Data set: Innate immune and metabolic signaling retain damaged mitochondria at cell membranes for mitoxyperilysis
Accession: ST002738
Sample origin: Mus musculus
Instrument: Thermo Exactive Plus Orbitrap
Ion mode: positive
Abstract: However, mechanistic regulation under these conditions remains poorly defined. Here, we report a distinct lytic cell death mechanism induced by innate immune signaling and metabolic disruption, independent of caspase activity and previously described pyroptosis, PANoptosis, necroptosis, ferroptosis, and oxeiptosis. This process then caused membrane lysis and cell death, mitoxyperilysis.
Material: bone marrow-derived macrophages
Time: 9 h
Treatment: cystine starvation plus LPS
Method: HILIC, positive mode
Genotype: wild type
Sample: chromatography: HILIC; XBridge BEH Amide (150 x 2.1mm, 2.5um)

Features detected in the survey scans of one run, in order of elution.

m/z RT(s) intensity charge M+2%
390.1099 953 2.2e6 - -
554.1156 953 1.3e6 - -
721.5163 953 4.2e5 - -
791.5290 953 3.9e5 - -
268.9498 953 3.5e5 - -
570.0483 956 1.7e6 - -
488.0456 956 1.4e6 - -
406.0426 956 1.2e6 - -
748.9893 956 1.1e6 - -
652.0506 956 1.0e6 1 -
734.0534 956 7.3e5 - -
518.0143 956 7.0e5 - -
816.0558 956 6.0e5 - -
667.4885 956 4.1e5 - -
636.9736 956 4.0e5 2 -
713.0040 956 3.6e5 - -
185.1806 956 3.2e5 - -
791.4928 956 3.2e5 - -
748.0008 956 3.1e5 - -
626.4865 956 2.1e5 - -
763.0182 958 2.9e6 - -
188.9993 958 1.7e6 - -
830.9931 958 1.1e6 - -
187.1212 958 7.4e5 - -
872.4952 958 3.8e5 - -
708.9895 958 3.6e5 - -
806.9924 958 3.3e5 - -
128.9533 958 3.2e5 - -
447.0192 958 2.9e5 - -
239.1611 958 2.3e5 - -
829.0011 960 1.0e6 1 -
203.0523 960 8.9e5 - -
397.0921 960 6.4e5 - -
209.1144 960 5.2e5 - -
597.5109 960 3.1e5 - -
185.0479 960 3.1e5 - -
529.0224 960 3.1e5 - -
84.1234 960 3.1e5 - -
90.6389 960 2.8e5 - -
638.0100 962 2.6e6 - -
233.0867 962 8.5e5 - -
468.1296 962 7.0e5 - -
386.1262 962 7.0e5 - -
211.1049 962 6.5e5 - -
315.0893 962 6.4e5 - -
643.1006 962 3.9e5 - -
561.0977 962 3.6e5 - -
720.5142 965 2.9e6 - -
146.0186 965 2.0e6 - -
106.9964 965 1.1e6 - -
269.1142 965 7.4e5 - -
877.0092 965 6.4e5 - -
105.0204 965 4.4e5 - -
479.0953 965 4.3e5 - -
283.0133 965 3.5e5 - -
772.9697 965 2.3e5 - -
433.2401 965 2.2e5 - -
515.3139 965 2.1e5 - -
528.9582 965 2.1e5 - -
91.6218 965 2.1e5 - -
582.9935 967 2.2e6 - -
277.0885 967 1.4e6 - -
659.0469 967 8.9e5 - -
577.0442 967 8.6e5 - -
871.9940 967 8.1e5 - -
495.0420 967 6.3e5 - -
844.5197 967 6.2e5 - -
754.0050 967 5.9e5 - -
741.0493 967 5.7e5 - -
795.0074 967 5.3e5 2 -
391.0563 967 3.4e5 - -
677.9741 967 3.1e5 - -
292.9586 967 2.9e5 - -
499.9829 967 2.9e5 - -
718.9758 967 2.7e5 - -
679.5124 969 2.3e6 1 -
664.9961 969 1.6e6 - -
187.1187 969 1.3e6 - -
543.9815 969 5.0e5 - -
455.3119 969 3.9e5 - -
269.0434 969 3.8e5 - -
268.9521 969 3.6e5 - -
852.9707 969 3.3e5 - -
759.9773 969 3.2e5 - -
877.5117 969 3.1e5 - -
187.0620 969 2.9e5 - -
672.0040 969 2.7e5 - -
157.9744 969 2.3e5 - -
301.1399 969 2.3e5 - -
746.9986 972 1.3e6 - -
345.0998 972 1.3e6 - -
638.5115 972 1.1e6 2 -
90.9765 972 9.0e5 - -
263.0972 972 8.6e5 - -
584.9822 972 7.0e5 - -
836.0077 972 6.2e5 - -
241.1154 972 5.6e5 - -
427.1028 972 5.4e5 - -
253.9735 972 3.0e5 - -
673.1107 972 3.0e5 - -
